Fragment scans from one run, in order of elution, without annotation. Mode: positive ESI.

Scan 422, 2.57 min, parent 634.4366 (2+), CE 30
strong [15-100%]: 89.059, 101.060, 103.075, 133.085, 144.304, 147.102, 226.951, 257.154, 896.127, 1112.302

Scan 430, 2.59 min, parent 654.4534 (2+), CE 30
strong [15-100%]: 92.008, 101.060, 103.075, 111.714, 133.086, 137.200, 140.923, 147.101, 185.840, 447.337

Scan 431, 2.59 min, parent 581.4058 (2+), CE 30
weak [0-15%]: 166.381
strong [15-100%]: 87.044, 89.060, 92.011, 101.060, 103.075, 133.086, 147.101, 191.128, 946.733

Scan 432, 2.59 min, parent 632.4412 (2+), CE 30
weak [0-15%]: 90.064, 129.091, 334.516, 1090.287
strong [15-100%]: 89.059, 92.007, 101.060, 103.075, 133.086, 147.101

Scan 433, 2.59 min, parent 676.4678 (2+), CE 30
strong [15-100%]: 101.060, 103.075, 133.085, 147.102, 177.111, 185.048, 191.127, 197.705, 272.437, 1090.805

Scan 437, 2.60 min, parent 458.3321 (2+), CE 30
strong [15-100%]: 87.044, 89.059, 92.011, 101.059, 103.075, 112.646, 133.086, 147.101, 216.221, 464.552

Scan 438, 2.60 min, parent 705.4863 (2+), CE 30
strong [15-100%]: 101.059, 103.075, 131.089, 133.086, 147.101, 177.111, 449.042, 795.976, 873.354, 993.732

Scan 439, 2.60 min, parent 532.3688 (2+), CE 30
weak [0-15%]: 87.044, 348.924, 545.273, 578.422, 1038.728
strong [15-100%]: 89.059, 103.075, 133.086, 147.102, 177.112

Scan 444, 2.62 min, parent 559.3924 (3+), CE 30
weak [0-15%]: 133.093
strong [15-100%]: 133.085, 147.101, 177.112, 191.127, 207.747, 391.400, 465.219, 695.323, 697.799

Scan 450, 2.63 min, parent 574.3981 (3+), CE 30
strong [15-100%]: 133.085, 147.101, 177.111, 191.127, 590.236, 640.123, 642.044, 649.840, 1019.257, 1595.250

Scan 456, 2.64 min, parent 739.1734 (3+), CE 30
strong [15-100%]: 177.111, 191.127, 221.139, 279.179, 356.384, 497.097, 547.734, 588.601, 913.260, 1369.572

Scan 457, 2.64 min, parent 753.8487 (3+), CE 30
strong [15-100%]: 177.111, 189.148, 191.127, 203.163, 470.991, 508.646, 1121.254, 1321.889, 1535.956, 2032.669

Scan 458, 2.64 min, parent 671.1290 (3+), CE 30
strong [15-100%]: 145.121, 147.101, 159.137, 177.112, 189.148, 191.127, 268.177, 452.066, 472.185, 1751.950

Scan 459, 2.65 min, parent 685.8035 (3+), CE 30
strong [15-100%]: 145.122, 147.101, 153.101, 177.111, 189.148, 191.128, 205.143, 221.137, 1086.954, 1834.106

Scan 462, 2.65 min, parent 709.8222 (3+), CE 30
strong [15-100%]: 147.101, 177.111, 189.148, 191.127, 203.163, 205.143, 221.138, 235.151, 870.554, 1440.537

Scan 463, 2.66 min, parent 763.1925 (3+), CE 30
strong [15-100%]: 159.137, 161.117, 175.096, 177.112, 189.148, 191.128, 203.164, 205.143, 221.138, 235.153

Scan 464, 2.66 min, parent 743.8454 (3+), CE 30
weak [0-15%]: 596.628, 708.120, 969.320
strong [15-100%]: 159.137, 177.111, 189.148, 191.127, 205.143, 699.170, 1786.342

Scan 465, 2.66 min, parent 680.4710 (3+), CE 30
strong [15-100%]: 145.122, 147.101, 159.137, 175.096, 177.111, 189.148, 191.128, 203.164, 205.142, 235.154

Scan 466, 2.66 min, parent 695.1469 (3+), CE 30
strong [15-100%]: 145.122, 147.101, 159.137, 175.096, 177.112, 189.148, 191.127, 203.164, 205.143, 235.153

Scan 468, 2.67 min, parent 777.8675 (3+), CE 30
strong [15-100%]: 161.116, 177.112, 189.148, 191.127, 203.164, 205.143, 221.137, 235.152, 249.169, 1851.883

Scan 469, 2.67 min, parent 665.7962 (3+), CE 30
strong [15-100%]: 145.122, 147.101, 159.138, 177.112, 189.148, 191.127, 203.163, 205.143, 221.137, 235.153

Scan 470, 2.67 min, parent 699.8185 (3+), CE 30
strong [15-100%]: 145.122, 147.101, 159.137, 177.111, 189.148, 191.128, 203.163, 205.143, 221.138, 235.152

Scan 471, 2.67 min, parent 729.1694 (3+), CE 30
weak [0-15%]: 249.169
strong [15-100%]: 159.137, 161.116, 177.112, 189.148, 191.128, 203.164, 205.143, 235.153, 1969.435

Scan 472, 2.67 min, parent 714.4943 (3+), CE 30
strong [15-100%]: 147.101, 159.138, 161.117, 177.111, 189.148, 191.128, 203.164, 205.143, 235.153, 1154.597

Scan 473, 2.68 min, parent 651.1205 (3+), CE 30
strong [15-100%]: 145.122, 147.101, 159.138, 177.111, 189.148, 191.128, 203.164, 205.143, 221.137, 235.154

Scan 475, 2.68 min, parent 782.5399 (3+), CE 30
strong [15-100%]: 177.112, 189.148, 191.127, 203.164, 205.142, 235.153, 249.169, 736.845, 1042.338, 1433.352

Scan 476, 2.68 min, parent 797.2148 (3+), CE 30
strong [15-100%]: 177.112, 189.148, 191.127, 203.164, 235.154, 778.271, 843.048, 1246.453, 1379.135, 1780.658

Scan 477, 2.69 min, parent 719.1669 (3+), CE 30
strong [15-100%]: 159.137, 161.117, 177.112, 189.148, 191.127, 203.164, 205.143, 221.139, 235.153, 249.169

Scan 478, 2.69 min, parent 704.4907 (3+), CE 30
strong [15-100%]: 145.122, 147.101, 159.137, 161.116, 177.112, 189.148, 191.128, 203.164, 205.143, 235.153

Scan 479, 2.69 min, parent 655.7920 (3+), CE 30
strong [15-100%]: 145.122, 147.101, 159.137, 161.117, 177.112, 189.147, 191.128, 203.163, 205.143, 235.152

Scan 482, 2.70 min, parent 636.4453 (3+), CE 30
weak [0-15%]: 173.117, 203.163, 205.143
strong [15-100%]: 133.086, 145.122, 147.101, 159.138, 177.111, 189.148, 191.128

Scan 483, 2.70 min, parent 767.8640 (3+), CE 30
strong [15-100%]: 159.137, 173.117, 177.112, 189.148, 191.127, 203.164, 205.143, 235.153, 249.169, 2089.921

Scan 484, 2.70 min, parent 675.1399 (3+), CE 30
strong [15-100%]: 145.122, 147.101, 159.137, 161.116, 177.111, 189.148, 191.127, 203.163, 205.143, 235.152

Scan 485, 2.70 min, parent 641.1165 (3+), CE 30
weak [0-15%]: 161.117
strong [15-100%]: 133.085, 145.122, 147.101, 159.137, 177.111, 189.148, 191.128, 203.164, 205.143

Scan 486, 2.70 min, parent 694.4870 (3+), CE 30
strong [15-100%]: 145.122, 147.101, 159.138, 177.111, 189.148, 191.128, 203.163, 205.143, 235.154, 249.169

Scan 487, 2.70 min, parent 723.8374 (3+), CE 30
strong [15-100%]: 159.138, 161.117, 173.117, 177.111, 189.148, 191.127, 203.165, 205.143, 235.154, 1087.678

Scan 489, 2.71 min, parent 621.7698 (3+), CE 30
weak [0-15%]: 131.106, 189.147, 203.163
strong [15-100%]: 133.085, 145.122, 147.101, 159.138, 177.111, 191.128, 235.154

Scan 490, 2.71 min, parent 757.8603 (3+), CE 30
strong [15-100%]: 159.138, 161.117, 177.112, 189.148, 191.127, 203.164, 221.137, 704.014, 1207.666, 1385.340

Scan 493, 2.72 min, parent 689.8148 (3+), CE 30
strong [15-100%]: 145.122, 147.101, 159.137, 161.117, 177.111, 189.148, 191.128, 203.163, 205.143, 235.152

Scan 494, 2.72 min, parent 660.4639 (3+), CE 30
strong [15-100%]: 145.122, 147.101, 159.138, 177.112, 189.147, 191.127, 203.164, 205.143, 235.154, 249.169

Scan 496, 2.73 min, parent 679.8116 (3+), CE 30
strong [15-100%]: 145.122, 147.101, 159.138, 161.116, 177.111, 189.148, 191.128, 203.163, 235.152, 249.169

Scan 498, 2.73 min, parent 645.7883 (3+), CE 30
weak [0-15%]: 161.117, 189.148
strong [15-100%]: 133.085, 145.122, 147.101, 159.137, 177.111, 191.127, 203.164, 205.143

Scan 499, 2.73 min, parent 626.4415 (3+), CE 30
weak [0-15%]: 131.106, 189.147, 205.143
strong [15-100%]: 133.085, 145.122, 147.101, 159.138, 177.111, 191.127, 203.164

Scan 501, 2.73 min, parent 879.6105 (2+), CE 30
weak [0-15%]: 131.106
strong [15-100%]: 129.090, 133.085, 145.122, 147.101, 159.137, 177.111, 189.147, 191.127, 203.164

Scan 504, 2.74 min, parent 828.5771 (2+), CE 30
weak [0-15%]: 189.148, 698.753, 1309.885
strong [15-100%]: 133.085, 145.121, 147.101, 159.137, 177.111, 191.127, 203.164

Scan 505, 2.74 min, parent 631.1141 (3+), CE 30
weak [0-15%]: 189.148, 249.168
strong [15-100%]: 133.085, 145.122, 147.101, 159.137, 177.111, 191.128, 203.163, 205.143

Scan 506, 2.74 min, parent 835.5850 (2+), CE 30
weak [0-15%]: 161.117
strong [15-100%]: 133.085, 145.122, 147.102, 159.137, 177.111, 189.147, 191.127, 203.163, 205.143

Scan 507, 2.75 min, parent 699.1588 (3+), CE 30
strong [15-100%]: 145.121, 147.102, 159.138, 161.116, 177.111, 189.148, 191.127, 203.163, 205.143, 235.152

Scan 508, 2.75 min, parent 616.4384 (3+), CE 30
strong [15-100%]: 133.085, 145.122, 147.101, 159.137, 175.132, 177.111, 189.148, 191.127, 203.163, 205.143

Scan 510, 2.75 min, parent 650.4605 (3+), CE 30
strong [15-100%]: 145.122, 147.101, 159.137, 161.116, 177.111, 189.148, 191.127, 203.163, 205.143, 249.167

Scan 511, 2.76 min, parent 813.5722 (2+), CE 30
strong [15-100%]: 131.106, 133.085, 145.122, 147.101, 159.137, 177.111, 189.148, 191.127, 203.163, 205.143

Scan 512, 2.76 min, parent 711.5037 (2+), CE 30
strong [15-100%]: 101.059, 101.096, 103.075, 133.086, 145.122, 147.101, 159.138, 177.111, 191.128, 203.164

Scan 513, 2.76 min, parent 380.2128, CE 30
weak [0-15%]: 279.092
strong [15-100%]: 102.128

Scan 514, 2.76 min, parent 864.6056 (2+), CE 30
weak [0-15%]: 131.106
strong [15-100%]: 129.090, 133.085, 145.121, 147.101, 159.138, 177.111, 189.147, 191.126, 1439.136

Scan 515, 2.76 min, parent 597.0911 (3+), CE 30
weak [0-15%]: 129.090, 131.106
strong [15-100%]: 133.085, 145.122, 147.101, 159.137, 177.111, 191.127, 203.163, 205.143

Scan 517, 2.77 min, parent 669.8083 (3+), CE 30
strong [15-100%]: 145.122, 147.101, 159.137, 177.111, 189.147, 191.127, 203.163, 205.143, 249.167, 1479.682

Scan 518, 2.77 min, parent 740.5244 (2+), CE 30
weak [0-15%]: 131.106
strong [15-100%]: 103.075, 133.086, 145.122, 147.101, 159.138, 177.112, 189.148, 191.128, 203.163

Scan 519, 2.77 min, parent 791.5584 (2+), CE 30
strong [15-100%]: 117.090, 131.106, 133.085, 145.122, 147.101, 159.138, 177.111, 189.148, 191.127, 203.163

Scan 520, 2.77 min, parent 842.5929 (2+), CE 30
weak [0-15%]: 935.602
strong [15-100%]: 131.106, 133.085, 145.122, 147.101, 159.137, 177.111, 191.127, 203.162, 1310.298

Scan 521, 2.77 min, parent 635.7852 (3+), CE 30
strong [15-100%]: 131.106, 133.085, 145.122, 147.101, 159.137, 177.112, 189.148, 191.128, 203.163, 205.143

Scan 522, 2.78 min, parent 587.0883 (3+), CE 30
strong [15-100%]: 131.106, 133.085, 145.122, 147.101, 159.137, 177.111, 189.148, 191.127, 203.163, 205.143

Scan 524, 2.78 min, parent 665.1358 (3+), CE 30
strong [15-100%]: 145.121, 147.101, 159.137, 161.116, 177.111, 191.127, 203.163, 205.143, 235.153, 568.267

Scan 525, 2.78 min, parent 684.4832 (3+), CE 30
strong [15-100%]: 145.122, 147.102, 159.137, 161.116, 177.111, 191.127, 205.143, 235.154, 1131.847, 1519.156

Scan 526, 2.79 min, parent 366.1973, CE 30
strong [15-100%]: 88.112, 279.093

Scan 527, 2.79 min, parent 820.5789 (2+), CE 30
weak [0-15%]: 205.143
strong [15-100%]: 131.106, 133.086, 145.122, 147.101, 159.138, 177.112, 191.127, 203.164, 549.488

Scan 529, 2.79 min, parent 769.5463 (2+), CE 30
strong [15-100%]: 117.090, 131.106, 133.086, 145.122, 147.101, 159.137, 177.111, 191.128, 203.163, 205.143

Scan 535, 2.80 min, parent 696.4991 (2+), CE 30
strong [15-100%]: 101.059, 101.096, 103.075, 133.086, 145.122, 147.101, 159.138, 189.148, 191.127, 203.164

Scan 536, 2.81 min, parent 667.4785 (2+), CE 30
strong [15-100%]: 101.096, 103.075, 131.107, 133.086, 145.122, 147.101, 159.137, 177.111, 191.127, 203.164

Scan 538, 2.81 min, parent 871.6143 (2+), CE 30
strong [15-100%]: 133.085, 145.121, 147.101, 159.137, 177.111, 191.126, 203.163, 272.405, 394.321, 416.414

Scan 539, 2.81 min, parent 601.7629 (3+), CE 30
weak [0-15%]: 641.508
strong [15-100%]: 133.085, 145.121, 147.101, 159.138, 161.116, 177.111, 191.127, 203.164, 1715.761

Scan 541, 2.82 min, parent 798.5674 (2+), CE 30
strong [15-100%]: 133.085, 145.121, 147.101, 159.138, 177.111, 191.127, 203.164, 786.386, 824.248, 1411.482

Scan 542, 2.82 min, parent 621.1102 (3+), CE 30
strong [15-100%]: 133.085, 145.121, 147.101, 159.138, 177.111, 189.147, 191.127, 205.143, 249.169, 1030.868

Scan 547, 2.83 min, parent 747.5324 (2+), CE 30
strong [15-100%]: 103.075, 131.106, 133.086, 145.122, 147.101, 159.137, 161.117, 177.111, 191.127, 203.163

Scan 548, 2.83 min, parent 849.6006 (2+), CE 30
strong [15-100%]: 131.107, 133.086, 145.122, 147.101, 159.138, 161.117, 177.111, 191.128, 205.142, 996.324

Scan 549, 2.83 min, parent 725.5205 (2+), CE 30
strong [15-100%]: 101.059, 101.096, 103.075, 131.107, 133.086, 145.122, 147.101, 159.137, 191.127, 203.164

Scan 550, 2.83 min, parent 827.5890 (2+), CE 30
strong [15-100%]: 133.085, 145.122, 147.100, 159.137, 191.127, 203.163, 1235.433, 1333.079, 1377.898, 1446.045

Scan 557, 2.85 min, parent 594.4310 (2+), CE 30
weak [0-15%]: 177.112
strong [15-100%]: 87.044, 89.060, 101.096, 103.075, 133.085, 145.123, 147.102, 159.137, 191.127

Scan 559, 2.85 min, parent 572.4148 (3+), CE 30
strong [15-100%]: 133.086, 145.121, 147.101, 159.138, 161.116, 177.111, 191.127, 203.162, 205.143, 1466.625

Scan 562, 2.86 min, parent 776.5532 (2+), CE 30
strong [15-100%]: 131.106, 133.085, 145.121, 147.101, 159.138, 191.126, 203.163, 205.143, 685.686, 1055.405

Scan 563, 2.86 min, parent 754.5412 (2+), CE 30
strong [15-100%]: 131.106, 133.086, 145.122, 147.102, 159.138, 161.117, 177.113, 189.148, 191.127, 203.163

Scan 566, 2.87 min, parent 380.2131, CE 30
weak [0-15%]: 279.092
strong [15-100%]: 102.128

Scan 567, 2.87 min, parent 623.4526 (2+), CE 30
strong [15-100%]: 87.044, 89.060, 101.059, 101.096, 103.075, 133.086, 145.122, 147.101, 159.137, 177.112

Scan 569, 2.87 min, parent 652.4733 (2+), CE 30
strong [15-100%]: 92.010, 101.059, 101.096, 103.075, 133.086, 145.123, 147.101, 159.138, 191.127, 203.165

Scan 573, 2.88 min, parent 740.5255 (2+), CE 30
strong [15-100%]: 103.075, 115.112, 133.086, 147.101, 159.138, 177.111, 191.128, 567.413, 1340.728, 1456.745

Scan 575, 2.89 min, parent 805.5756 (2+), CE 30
strong [15-100%]: 133.085, 145.121, 147.101, 159.138, 161.116, 322.994, 424.159, 943.037, 951.848, 1086.702

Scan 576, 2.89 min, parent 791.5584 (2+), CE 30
strong [15-100%]: 131.107, 133.085, 147.102, 159.137, 177.111, 191.127, 1146.675, 1204.885, 1361.165, 1429.393

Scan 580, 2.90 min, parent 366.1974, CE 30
strong [15-100%]: 88.112, 279.092

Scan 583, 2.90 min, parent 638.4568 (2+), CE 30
strong [15-100%]: 89.059, 92.008, 101.060, 101.096, 103.075, 133.086, 147.100, 159.138, 177.112, 1212.622

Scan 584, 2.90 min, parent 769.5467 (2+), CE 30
strong [15-100%]: 133.085, 145.122, 147.101, 159.138, 191.127, 339.494, 401.810, 830.627, 971.218, 1405.071

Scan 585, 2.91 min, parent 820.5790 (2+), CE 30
strong [15-100%]: 133.085, 145.122, 159.138, 203.163, 319.859, 335.080, 508.439, 549.488, 905.022, 954.482

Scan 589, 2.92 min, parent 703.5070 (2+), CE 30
strong [15-100%]: 101.059, 101.096, 103.075, 131.106, 133.086, 145.123, 147.101, 159.137, 161.117, 191.127

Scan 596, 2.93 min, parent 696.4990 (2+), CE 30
strong [15-100%]: 103.075, 133.086, 145.122, 147.101, 159.138, 207.110, 656.916, 779.894, 888.722, 1084.914

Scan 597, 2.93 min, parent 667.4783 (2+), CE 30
strong [15-100%]: 92.011, 103.075, 133.086, 144.750, 145.121, 147.101, 159.138, 177.112, 977.968, 1145.824

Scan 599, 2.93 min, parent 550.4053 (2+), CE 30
strong [15-100%]: 89.059, 101.096, 103.075, 133.085, 145.122, 147.101, 369.184, 449.147, 586.003, 1024.057

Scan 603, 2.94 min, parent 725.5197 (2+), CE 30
strong [15-100%]: 101.059, 103.075, 133.086, 147.101, 159.138, 868.592, 913.158, 989.894, 1290.179, 1353.059

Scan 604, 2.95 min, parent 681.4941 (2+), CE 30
strong [15-100%]: 101.096, 103.075, 117.091, 133.086, 145.123, 147.102, 159.138, 205.144, 299.193, 695.125

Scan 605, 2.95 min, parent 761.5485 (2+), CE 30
strong [15-100%]: 133.086, 142.565, 147.101, 153.345, 159.138, 209.166, 553.894, 748.807

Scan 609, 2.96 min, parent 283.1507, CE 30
weak [0-15%]: 153.031, 155.047, 207.099
strong [15-100%]: 98.984, 177.088

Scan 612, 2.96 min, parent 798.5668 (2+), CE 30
strong [15-100%]: 131.106, 242.692, 246.408, 323.033, 331.410, 407.605, 412.079, 433.388, 617.181, 1090.526

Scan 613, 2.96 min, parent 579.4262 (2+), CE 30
strong [15-100%]: 89.059, 101.096, 103.075, 133.085, 145.123, 147.102, 159.138, 599.901, 893.831, 972.899

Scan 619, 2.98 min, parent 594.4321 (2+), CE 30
strong [15-100%]: 89.060, 92.007, 92.012, 103.075, 133.086, 159.139, 205.142, 352.304, 465.512, 687.641

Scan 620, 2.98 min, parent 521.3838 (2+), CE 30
strong [15-100%]: 87.044, 89.060, 103.075, 117.339, 133.086, 141.082, 173.788, 210.944, 392.074, 451.585

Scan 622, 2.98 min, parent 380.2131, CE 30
weak [0-15%]: 279.092
strong [15-100%]: 102.128

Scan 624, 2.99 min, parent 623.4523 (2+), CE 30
strong [15-100%]: 89.060, 92.007, 92.013, 101.097, 103.075, 133.086, 159.138, 453.354, 555.696, 1123.357

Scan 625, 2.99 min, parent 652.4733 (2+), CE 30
strong [15-100%]: 101.059, 103.075, 115.111, 133.086, 147.102, 159.138, 203.165, 1021.964, 1068.052, 1088.927

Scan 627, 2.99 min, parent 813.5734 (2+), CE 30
strong [15-100%]: 133.085, 145.122, 147.101, 159.138, 160.189, 169.260, 169.859, 317.628, 320.776, 357.600

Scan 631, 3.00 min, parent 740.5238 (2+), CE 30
strong [15-100%]: 103.075, 133.086, 145.122, 147.101, 191.128, 205.143, 390.984, 725.705, 1043.332, 1161.512

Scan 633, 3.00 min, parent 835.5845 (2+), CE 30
strong [15-100%]: 133.085, 145.121, 147.101, 159.138, 382.472, 577.828, 623.259, 680.320, 856.639, 1396.576

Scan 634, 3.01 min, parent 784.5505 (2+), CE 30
strong [15-100%]: 133.085, 145.120, 147.101, 159.137, 218.228, 271.593, 287.928, 290.156, 298.358, 506.101

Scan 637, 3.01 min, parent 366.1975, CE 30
strong [15-100%]: 88.112, 279.092

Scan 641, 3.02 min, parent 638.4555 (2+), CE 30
strong [15-100%]: 89.059, 92.011, 101.059, 101.096, 103.075, 133.086, 145.123, 147.101, 159.138, 735.329

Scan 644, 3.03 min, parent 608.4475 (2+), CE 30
strong [15-100%]: 89.060, 92.012, 103.075, 133.085, 145.121, 147.101, 215.304, 360.293, 660.839, 1004.183

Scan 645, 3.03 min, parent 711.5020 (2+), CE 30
strong [15-100%]: 101.060, 103.076, 133.086, 145.123, 147.102, 159.138, 189.147, 225.242, 698.217, 1113.423

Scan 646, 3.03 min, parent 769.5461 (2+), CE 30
strong [15-100%]: 133.085, 135.672, 145.123, 159.138, 267.405, 272.537, 407.750, 482.863, 915.334, 930.001

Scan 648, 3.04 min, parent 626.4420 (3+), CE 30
strong [15-100%]: 133.085, 191.127, 247.247, 344.266, 368.715, 456.889, 652.109, 869.153, 1508.603, 1795.396

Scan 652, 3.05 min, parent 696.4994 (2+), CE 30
strong [15-100%]: 101.059, 101.096, 103.075, 133.086, 147.101, 159.139, 191.127, 192.442, 270.780, 425.313

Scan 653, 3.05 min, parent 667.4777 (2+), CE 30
strong [15-100%]: 92.012, 101.096, 103.075, 133.086, 145.122, 147.101, 191.127, 864.949, 949.483, 1089.823

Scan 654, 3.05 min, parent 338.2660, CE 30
weak [0-15%]: 50.066, 59.049, 92.014
strong [15-100%]: 92.009, 338.269

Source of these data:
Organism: Mus musculus
Mass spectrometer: Thermo Q Exactive Orbitrap
Strain: 3T3-L1
Genotype: Bckdha knockout
Time: 96 h
Dose: 100 uM
Treatment: iso-FA 16:0[D7] tracer
Material: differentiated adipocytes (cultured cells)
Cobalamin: 500 nM
Dataset: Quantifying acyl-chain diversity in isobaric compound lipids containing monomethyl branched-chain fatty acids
